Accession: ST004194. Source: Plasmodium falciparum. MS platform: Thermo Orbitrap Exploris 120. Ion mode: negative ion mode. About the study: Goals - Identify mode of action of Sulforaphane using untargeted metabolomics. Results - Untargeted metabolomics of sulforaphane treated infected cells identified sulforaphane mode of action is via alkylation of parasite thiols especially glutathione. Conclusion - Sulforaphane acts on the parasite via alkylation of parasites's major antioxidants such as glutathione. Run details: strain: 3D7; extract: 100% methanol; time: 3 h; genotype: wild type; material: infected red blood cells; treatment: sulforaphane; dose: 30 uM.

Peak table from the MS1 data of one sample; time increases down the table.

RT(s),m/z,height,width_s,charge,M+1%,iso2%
730,827.754,6.6e4,6,-,-,-
730,973.738,6.2e4,6,-,-,-
731,96.971,3.5e5,9,-,-,-
731,946.731,3.0e5,7,-,-,-
731,691.779,1.8e5,8,-,-,-
731,178.940,1.7e5,9,-,-,-
731,935.739,1.2e5,7,-,-,-
731,995.719,1.2e5,7,-,-,-
731,898.723,1.2e5,7,-,-,-
731,947.712,1.0e5,7,-,-,-
731,308.057,8.3e4,10,-,-,-
731,864.769,8.3e4,6,-,-,-
731,984.729,7.3e4,7,-,-,-
731,446.011,7.2e4,9,-,-,-
731,316.910,7.0e4,12,-,-,-
731,954.712,6.5e4,5,-,-,-
731,887.732,6.0e4,6,-,-,-
732,690.798,6.0e5,7,-,-,-
732,848.754,4.4e5,10,-,-,-
732,739.786,3.9e5,9,-,-,-
732,196.951,3.1e5,10,-,-,-
732,158.925,2.9e5,9,-,-,-
732,619.827,2.6e5,9,-,-,-
732,957.721,2.0e5,8,-,-,-
732,236.903,1.9e5,12,-,-,-
732,387.010,1.3e5,8,-,-,-
732,1006.709,1.2e5,8,-,-,-
732,994.699,1.1e5,7,-,-,-
732,800.748,1.1e5,9,-,-,-
732,93.020,7.4e4,23,-,-,-
732,534.845,7.1e4,9,-,-,-
732,346.125,7.0e4,11,-,-,-
732,882.708,7.0e4,10,-,-,-
732,132.946,6.3e4,8,-,-,-
732,391.153,6.2e4,11,-,-,-
732,680.808,6.1e4,7,-,-,-
733,505.988,5.4e5,11,-,-,-
733,641.809,4.8e5,10,1,15,-
733,174.947,4.6e5,16,-,-,-
733,592.821,4.2e5,9,-,-,-
733,581.830,4.0e5,9,-,-,-
733,799.766,3.6e5,8,-,-,-
733,289.033,3.2e5,10,-,-,-
733,968.713,2.9e5,7,-,-,-
733,788.775,2.6e5,9,-,-,-
733,837.763,2.6e5,8,-,-,-
733,543.832,2.3e5,7,-,-,-
733,897.742,2.2e5,7,-,-,-
733,908.734,1.8e5,6,-,-,-
733,1017.701,1.5e5,7,-,-,-
733,194.953,1.5e5,7,-,-,-
733,194.942,1.4e5,5,-,-,-
733,296.895,1.3e5,12,-,-,-
733,920.705,1.2e5,10,-,-,-
733,604.793,1.1e5,12,-,-,-
733,356.861,1.0e5,6,-,-,-
733,931.696,9.6e4,8,-,-,-
733,811.738,9.5e4,10,-,-,-
733,176.941,9.1e4,7,-,-,-
733,980.682,9.0e4,5,-,-,-
733,260.125,9.0e4,11,-,-,-
733,969.693,8.3e4,9,-,-,-
733,467.035,8.1e4,11,-,-,-
733,951.363,7.8e4,4,-,-,-
733,936.719,7.1e4,8,-,-,-
733,544.814,6.1e4,10,-,-,-
733,976.041,5.8e4,4,-,-,-
734,712.780,3.9e5,6,-,-,-
734,701.789,3.8e5,7,-,-,-
734,870.736,3.7e5,8,-,-,-
734,810.757,2.5e5,8,-,-,-
734,919.725,2.2e5,6,-,-,-
734,859.745,2.2e5,8,-,-,-
734,979.704,1.6e5,6,-,-,-
734,318.877,1.6e5,16,-,-,-
734,514.333,1.4e5,14,-,-,-
734,762.750,1.2e5,10,-,-,-
734,1028.693,1.2e5,6,-,-,-
734,833.721,9.0e4,5,-,-,-
734,1039.682,8.4e4,6,-,-,-
734,910.722,5.9e4,4,-,-,-
734,936.055,5.8e4,4,-,-,-
735,772.759,5.6e5,8,-,-,-
735,603.812,4.3e5,6,-,-,-
735,663.791,4.1e5,5,-,-,-
735,761.768,2.7e5,6,1,14,-
735,990.695,2.3e5,5,-,-,-
735,821.747,2.2e5,6,-,-,-
735,881.727,2.0e5,5,-,-,-
735,1001.686,1.4e5,5,-,-,-
735,930.716,1.4e5,7,-,-,-
735,991.676,1.2e5,6,-,-,-
735,168.991,1.1e5,6,-,-,-
735,871.717,1.0e5,7,-,-,-
735,942.687,9.8e4,4,-,-,-
735,773.741,9.0e4,9,-,-,-
735,943.382,8.5e4,5,-,-,-
735,784.732,8.3e4,4,-,-,-
735,893.700,8.2e4,6,-,-,-
735,724.753,7.6e4,6,-,-,-
735,664.773,7.5e4,11,-,-,-
735,953.677,5.8e4,6,-,-,-
736,794.741,4.0e5,6,-,-,-
736,614.803,3.4e5,5,-,-,-
736,892.718,3.1e5,6,-,-,-
736,625.794,2.7e5,5,-,-,-
736,723.771,2.5e5,5,-,-,-
736,734.762,2.2e5,5,-,-,-
736,832.739,2.1e5,6,-,-,-
736,685.773,2.0e5,5,-,-,-
736,941.706,1.9e5,5,-,-,-
736,1012.677,1.8e5,5,-,-,-
736,745.753,1.7e5,5,-,-,-
736,783.750,1.7e5,6,-,-,-
736,96.972,1.7e5,12,-,-,-
736,963.689,1.3e5,5,-,-,-
736,505.835,1.2e5,5,-,-,-
736,952.698,1.2e5,5,-,-,-
736,903.709,1.1e5,5,-,-,-
736,1023.668,9.1e4,5,-,-,-
736,844.711,7.9e4,5,-,-,-
736,418.849,6.9e4,5,-,-,-
736,494.844,6.4e4,5,-,-,-
736,878.063,5.8e4,5,-,-,-
737,696.764,5.9e5,6,-,-,-
737,358.869,5.2e5,8,-,-,-
737,516.826,3.3e5,6,-,-,-
737,565.814,3.0e5,5,-,-,-
737,816.724,3.0e5,5,-,-,-
737,636.785,2.8e5,4,-,-,-
737,527.817,2.7e5,5,-,-,-
737,587.796,2.6e5,5,-,-,-
737,467.837,2.4e5,5,-,-,-
737,914.700,2.0e5,5,-,-,-
737,647.775,1.9e5,5,-,-,-
737,180.952,1.9e5,13,-,-,-
737,805.732,1.7e5,5,-,-,-
737,936.682,1.5e5,4,-,-,-
737,843.729,1.4e5,5,-,-,-
737,220.900,1.3e5,11,-,-,-
737,925.691,1.3e5,4,-,-,-
737,756.745,1.2e5,4,-,-,-
737,854.721,1.1e5,5,-,-,-
737,876.703,1.1e5,4,-,-,-
737,242.991,1.1e5,4,-,-,-
737,827.714,9.7e4,3,-,-,-
737,985.670,9.7e4,4,-,-,-
737,527.971,5.8e4,18,-,-,-
737,500.810,6.7e5,6,-,-,-
737,598.787,6.4e5,6,-,-,-
737,620.769,6.2e5,5,-,-,-
737,380.851,5.1e5,6,-,-,-
737,718.746,4.0e5,5,-,-,-
737,538.808,3.0e5,5,-,-,-
737,489.819,2.9e5,5,-,-,-
737,740.728,2.7e5,5,-,-,-
737,838.705,2.0e5,4,-,-,-
737,609.778,1.8e5,5,-,-,-
737,680.749,1.8e5,5,-,-,-
737,631.760,1.8e5,4,-,-,-
737,707.755,1.7e5,5,-,-,-
737,658.767,1.7e5,5,-,-,-
737,669.758,1.5e5,5,-,-,-
737,729.737,1.5e5,4,-,-,-
737,767.734,1.4e5,4,-,-,-
737,778.726,1.3e5,4,-,-,-
737,800.707,1.2e5,4,-,-,-
737,860.688,1.1e5,4,-,-,-
737,789.716,1.1e5,4,-,-,-
737,958.664,9.1e4,4,-,-,-
737,362.841,7.3e4,4,-,-,-
737,183.939,6.3e4,8,-,-,-
738,522.792,5.6e5,5,-,-,-
738,165.019,5.0e5,7,1,7,-
738,642.751,3.6e5,5,-,-,-
738,511.801,2.4e5,5,-,-,-
738,762.710,2.3e5,5,-,-,-
738,451.822,2.3e5,5,-,-,-
738,571.781,1.9e5,5,-,-,-
738,549.799,1.9e5,5,-,-,-
738,560.790,1.9e5,5,-,-,-
738,582.771,1.8e5,4,-,-,-
738,331.863,1.8e5,5,-,-,-
738,742.069,1.7e5,13,-,-,-
738,440.830,1.6e5,5,-,-,-
738,784.693,1.6e5,4,-,-,-
738,691.740,1.5e5,5,-,-,-
738,593.762,1.5e5,4,-,-,-
738,391.842,1.5e5,5,-,-,-
738,724.717,1.3e5,8,-,-,-
738,702.732,1.3e5,5,-,-,-
738,340.859,1.0e5,8,-,-,-
739,544.774,5.8e5,5,-,-,-
739,664.733,3.0e5,5,-,-,-
739,342.854,2.9e5,5,-,-,-
739,686.715,2.7e5,5,-,-,-
739,413.824,2.5e5,5,-,-,-
739,462.813,2.5e5,5,-,-,-
739,566.756,2.3e5,5,-,-,-
739,533.783,2.0e5,5,-,-,-
739,473.803,1.9e5,5,-,-,-
739,484.795,1.9e5,5,-,-,-
739,495.786,1.8e5,5,-,-,-
739,708.697,1.4e5,5,-,-,-
739,615.744,1.4e5,4,-,-,-
739,533.253,1.3e5,5,-,-,-
739,531.255,1.3e5,5,-,-,-
739,653.742,1.3e5,4,-,-,-
739,555.765,1.2e5,5,-,-,-
739,626.736,1.1e5,4,-,-,-
739,806.675,1.1e5,5,-,-,-
739,735.707,1.1e5,7,-,-,-
739,675.724,1.1e5,4,-,-,-
739,746.695,1.1e5,3,-,-,-
739,828.657,9.9e4,4,-,-,-
739,606.748,8.9e4,5,-,-,-
739,850.638,7.2e4,4,-,-,-
739,817.668,6.6e4,6,-,-,-
739,442.826,6.5e4,5,-,-,-
740,300.885,5.5e5,8,-,-,-
740,424.815,5.1e5,6,-,-,-
740,508.797,3.7e5,6,-,-,-
740,340.877,3.2e5,6,-,-,-
740,406.827,2.4e5,5,-,-,-
740,362.850,2.2e5,5,-,-,-
740,435.806,1.9e5,5,-,-,-
740,366.856,1.8e5,8,-,-,-
740,198.936,1.8e5,18,-,-,-
740,417.818,1.7e5,5,-,-,-
740,344.862,1.7e5,5,-,-,-
740,459.809,1.5e5,5,-,-,-
740,548.768,1.4e5,4,-,-,-
740,672.720,1.4e5,5,-,-,-
740,594.753,1.3e5,5,-,-,-
740,395.836,1.3e5,5,-,-,-
740,477.797,1.2e5,4,-,-,-
740,583.762,1.2e5,5,-,-,-
740,373.841,1.1e5,5,-,-,-
740,757.687,9.9e4,4,-,-,-
740,324.865,9.6e4,5,-,-,-
740,501.800,8.5e4,5,-,-,-
740,506.776,8.4e4,4,-,-,-
740,605.744,8.4e4,5,-,-,-
740,519.788,7.7e4,4,-,-,-
740,154.062,7.7e4,15,-,-,-
740,601.750,6.7e4,5,-,-,-
740,658.726,6.7e4,5,-,-,-
740,322.867,6.1e4,5,-,-,-
740,614.762,5.7e4,5,-,-,-
741,158.944,6.4e5,18,-,-,-
741,406.849,4.7e5,7,-,-,-
741,472.821,4.4e5,8,-,-,-
741,388.838,3.2e5,5,-,-,-
741,399.829,3.1e5,5,-,-,-
741,330.880,3.1e5,17,-,-,-
741,370.850,3.0e5,6,-,-,-
741,381.841,2.8e5,5,-,-,-
741,530.780,2.5e5,5,-,-,-
741,355.853,2.2e5,5,-,-,-
741,636.744,1.9e5,6,-,-,-
741,452.812,1.9e5,6,-,-,-
741,463.803,1.8e5,5,-,-,-
741,554.782,1.8e5,5,-,-,-
741,572.770,1.6e5,5,-,-,-
741,470.800,1.4e5,5,-,-,-
741,441.821,1.4e5,5,-,-,-
741,713.474,1.3e5,11,1,45,34
741,326.873,1.2e5,5,-,-,-
741,731.717,1.2e5,5,-,-,-
741,512.791,1.2e5,5,-,-,-
741,488.788,1.2e5,5,-,-,-
741,741.497,1.0e5,8,-,-,-
741,309.506,1.0e5,15,-,-,-
741,570.773,8.8e4,8,-,-,-
741,654.732,7.6e4,5,-,-,-
741,612.741,7.5e4,4,-,-,-
741,778.685,7.5e4,4,-,-,-
741,552.761,7.1e4,5,-,-,-
741,437.814,6.9e4,4,-,-,-
741,618.755,6.8e4,5,-,-,-
741,419.826,6.8e4,5,-,-,-
741,534.774,6.4e4,5,-,-,-
742,304.901,4.0e5,15,-,-,-
742,337.864,2.8e5,7,-,-,-
742,494.803,2.4e5,6,-,-,-
742,401.837,1.6e5,6,-,-,-
742,238.929,1.4e5,15,-,-,-
742,742.708,1.4e5,5,-,-,-
742,587.755,1.0e5,5,-,-,-
742,454.820,7.1e4,6,-,-,-
742,770.706,6.4e4,7,-,-,-
742,764.690,6.4e4,5,-,-,-
742,483.812,5.8e4,5,-,-,-
743,264.908,6.5e5,17,-,-,-
743,319.876,3.7e5,7,-,-,-
743,600.767,2.4e5,8,-,-,-
743,434.823,2.2e5,7,-,-,-
743,536.794,1.9e5,6,-,-,-
743,423.832,1.4e5,6,-,-,-
743,713.729,1.2e5,6,-,-,-
743,308.061,1.1e5,57,-,-,-
743,512.813,1.1e5,7,-,-,-
743,666.761,1.0e5,7,-,-,-
743,547.785,1.0e5,5,-,-,-
743,578.785,9.9e4,6,-,-,-
743,717.723,8.0e4,6,-,-,-
743,622.749,8.0e4,7,-,-,-
743,465.824,7.9e4,6,-,-,-
743,781.696,7.9e4,7,-,-,-
743,799.684,6.0e4,4,-,-,-
743,611.758,6.0e4,5,-,-,-
744,405.844,4.1e5,7,-,-,-
744,352.862,3.8e5,8,-,-,-
744,706.732,2.3e5,6,-,-,-
744,518.806,2.3e5,7,-,-,-
744,372.858,2.2e5,7,-,-,-
744,593.770,1.6e5,7,-,-,-
744,728.714,1.6e5,6,-,-,-
744,695.741,1.4e5,6,-,-,-
744,447.835,1.4e5,8,-,-,-
744,582.779,1.0e5,6,-,-,-
744,684.750,9.8e4,6,-,-,-
744,516.784,8.6e4,6,-,-,-
744,489.827,8.1e4,8,-,-,-
744,434.846,7.6e4,5,-,-,-
744,624.770,7.0e4,5,-,-,-
745,370.872,6.8e5,15,-,-,-
745,565.048,6.7e5,13,1,17,-
745,458.826,4.9e5,10,-,-,-
745,500.818,3.2e5,7,-,-,-
745,476.837,2.5e5,16,-,-,-
745,688.743,2.1e5,6,-,-,-
745,542.809,2.1e5,14,-,-,-
745,635.761,1.5e5,6,-,-,-
745,604.783,1.4e5,13,-,-,-
745,805.699,7.9e4,6,-,-,-
745,381.863,7.6e4,7,-,-,-
745,940.641,7.2e4,6,-,-,-
745,911.663,6.6e4,7,-,-,-
745,478.823,5.9e4,6,-,-,-
746,564.791,6.4e5,11,-,-,-
746,659.764,3.3e5,7,-,-,-
746,587.030,2.2e5,12,-,-,-
746,677.752,2.2e5,7,-,-,-
746,617.773,2.0e5,9,-,-,-
746,584.787,1.7e5,11,-,-,-
746,834.678,1.5e5,6,-,-,-
746,1024.624,1.4e5,7,-,-,-
746,752.716,1.4e5,6,-,-,-
746,699.734,1.3e5,7,-,-,-
746,706.077,9.6e4,8,-,-,-
746,741.398,8.6e4,10,3,127,-
746,772.711,8.6e4,5,-,-,-
746,343.879,7.5e4,13,-,-,-
746,871.693,7.5e4,11,-,-,-
746,132.868,6.6e4,15,-,-,-
746,719.408,6.6e4,6,-,-,-
746,712.747,6.6e4,11,-,-,-
746,918.005,6.1e4,5,-,-,-
746,241.012,6.0e4,13,-,-,-
746,760.717,5.9e4,4,-,-,-
746,858.680,5.8e4,6,-,-,-
746,725.396,5.7e4,6,-,-,-
747,670.755,6.3e5,12,1,9,-
747,449.843,4.7e5,14,-,-,-
747,195.906,3.6e5,5,-,-,-
747,776.720,3.3e5,11,1,13,-
747,860.701,2.2e5,12,-,-,-
747,648.774,2.0e5,10,-,-,-
747,569.265,2.0e5,5,-,-,-
747,882.684,1.7e5,10,-,-,-
747,606.782,1.3e5,9,-,-,-
747,829.702,1.2e5,10,-,-,-
747,796.715,1.1e5,7,-,-,-
747,531.805,9.9e4,6,-,-,-
747,700.088,7.4e4,10,-,-,-
747,143.916,6.7e4,9,-,-,-
747,710.748,6.6e4,15,-,-,-
748,396.861,6.2e5,14,-,-,-
748,376.865,6.0e5,16,-,-,-
748,555.808,4.5e5,16,-,-,-
748,323.883,3.4e5,13,-,-,-
748,723.737,2.1e5,9,-,-,-
748,812.041,1.2e5,6,-,-,-
748,743.732,1.2e5,9,-,-,-
748,935.665,8.4e4,11,-,-,-
748,818.710,8.2e4,17,-,-,-
748,754.734,7.0e4,9,-,-,-
748,630.994,6.5e4,8,-,-,-
748,849.699,5.8e4,5,-,-,-
748,429.847,2.7e5,16,-,-,-
748,630.785,2.7e5,16,-,-,-
748,690.751,1.5e5,10,-,-,-
748,722.079,1.3e5,11,-,-,-
748,863.365,1.2e5,11,-,-,-
748,898.684,9.8e4,10,-,-,-
748,902.679,9.4e4,8,-,-,-
748,912.017,9.1e4,8,-,-,-
748,672.776,6.6e4,17,-,-,-
748,556.310,6.1e4,9,-,-,-
